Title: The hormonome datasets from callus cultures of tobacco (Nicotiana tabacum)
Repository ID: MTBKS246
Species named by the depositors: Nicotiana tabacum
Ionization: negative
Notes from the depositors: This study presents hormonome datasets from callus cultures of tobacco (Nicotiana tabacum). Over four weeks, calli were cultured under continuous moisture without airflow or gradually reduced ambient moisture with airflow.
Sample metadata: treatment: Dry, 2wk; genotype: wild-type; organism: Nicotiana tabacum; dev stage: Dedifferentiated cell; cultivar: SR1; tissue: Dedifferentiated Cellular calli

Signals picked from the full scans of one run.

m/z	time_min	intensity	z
331.149	17.09	5.0e3	-
331.131	17.10	4.5e3	-
333.111	17.11	2.1e3	-
331.177	17.14	1.3e5	-
333.182	17.15	5.0e3	-
333.208	17.25	1.7e3	-
331.249	17.27	1.2e4	-
333.147	17.29	7.8e3	-
333.111	17.29	2.6e3	-
331.148	17.34	9.5e3	-
331.167	17.42	4.5e3	-
331.203	17.43	5.1e3	-
331.192	17.43	1.5e3	-
333.031	17.46	7.0e3	-
333.208	17.46	1.6e3	-
331.083	17.47	1.3e3	-
331.240	17.50	9.9e5	-
333.245	17.50	1.0e4	-
333.110	17.53	1.5e3	-
333.182	17.55	2.2e3	-
331.104	17.61	5.3e3	-
333.147	17.62	1.6e3	-
333.111	17.66	2.4e3	-
331.000	17.67	1.3e4	-
333.156	17.67	6.2e3	-
333.245	17.69	2.5e3	-
331.192	17.71	1.4e4	-
331.131	17.71	2.2e3	-
333.192	17.72	5.9e4	-
331.148	17.74	6.3e3	-
333.119	17.75	3.3e3	-
331.249	17.77	2.4e3	-
333.110	17.77	1.6e3	-
333.228	17.77	1.4e3	-
333.147	17.78	2.3e3	-
331.131	17.80	2.2e3	-
333.183	17.84	3.1e3	-
331.095	17.84	1.4e3	-
333.100	17.87	1.5e3	-
333.111	17.90	2.2e3	-
331.203	17.90	3.8e4	-
331.083	17.95	1.2e3	-
333.168	18.00	2.0e6	-
331.167	18.02	6.0e3	-
331.095	18.04	3.0e3	-
331.148	18.05	4.7e3	-
331.192	18.05	1.7e3	-
331.192	18.10	1.5e3	-
333.120	18.11	2.5e3	-
333.284	18.12	2.1e3	-
331.015	18.14	4.0e3	-
333.012	18.15	1.9e3	-
333.100	18.17	1.5e3	-
331.249	18.18	1.2e4	-
333.120	18.25	2.0e3	-
333.100	18.25	1.5e3	-
333.207	18.30	2.2e3	-
331.177	18.30	1.2e5	-
333.182	18.30	3.5e3	-
333.156	18.33	5.4e3	-
331.156	18.34	1.4e4	-
331.203	18.34	4.5e3	-
333.023	18.37	1.4e3	-
331.240	18.37	2.4e3	-
331.192	18.44	1.7e3	-
333.192	18.44	1.6e5	-
333.147	18.48	1.6e3	-
322.151	18.52	3.2e3	-
328.140	18.53	2.0e3	-
328.222	18.56	3.0e5	-
322.130	18.58	1.5e3	-
328.185	18.60	1.9e4	-
328.177	18.66	3.4e3	-
322.239	18.75	2.1e3	-
328.139	18.78	4.5e3	-
328.119	18.79	3.8e3	-
328.223	18.85	5.6e5	-
322.188	18.96	2.7e3	-
322.130	18.96	1.3e3	-
322.239	18.99	2.7e3	-
322.203	19.00	3.1e3	-
328.157	19.05	1.5e3	-
328.149	19.09	4.0e3	-
328.120	19.10	2.5e3	-
322.130	19.14	1.4e3	-
328.131	19.16	1.6e3	-
322.138	19.18	5.9e3	-
322.152	19.22	1.2e3	-
322.166	19.23	8.8e3	-
322.203	19.23	1.6e3	-
328.222	19.29	2.5e5	-
322.094	19.34	1.7e3	-
322.143	19.38	2.1e3	-
322.212	19.38	1.6e3	-
322.143	19.42	2.0e3	-
328.120	19.43	3.8e3	-
328.149	19.43	1.7e3	-
322.130	19.44	1.6e3	-
322.175	19.46	6.6e3	-
322.141	19.47	2.5e3	-
322.212	19.48	1.3e3	-
322.107	19.50	4.3e3	-
322.151	19.51	1.6e3	-
328.223	19.55	5.3e6	-
322.203	19.55	1.6e5	-
328.185	19.58	2.8e4	-
322.130	19.66	1.9e3	-
328.177	19.66	2.3e3	-
322.108	19.73	1.5e3	-
328.249	19.78	2.2e3	-
328.149	19.82	2.3e3	-
328.120	19.83	4.3e3	-
328.249	19.86	1.9e3	-
322.188	19.96	4.3e3	-
322.211	19.96	3.3e3	-
322.151	20.00	1.6e3	-
328.149	20.03	4.7e3	-
328.177	20.05	1.7e3	-
322.136	20.05	2.5e4	-
328.213	20.06	1.8e3	-
328.140	20.15	4.8e3	-
328.119	20.19	1.8e3	-
328.177	20.19	1.5e3	-
322.212	20.22	1.3e3	-
328.119	20.25	1.5e3	-
328.053	20.29	1.6e3	-
328.157	20.29	1.3e3	-
328.053	20.36	1.5e3	-
328.212	20.38	1.9e3	-
322.140	20.39	1.6e3	-
328.165	20.45	1.6e3	-
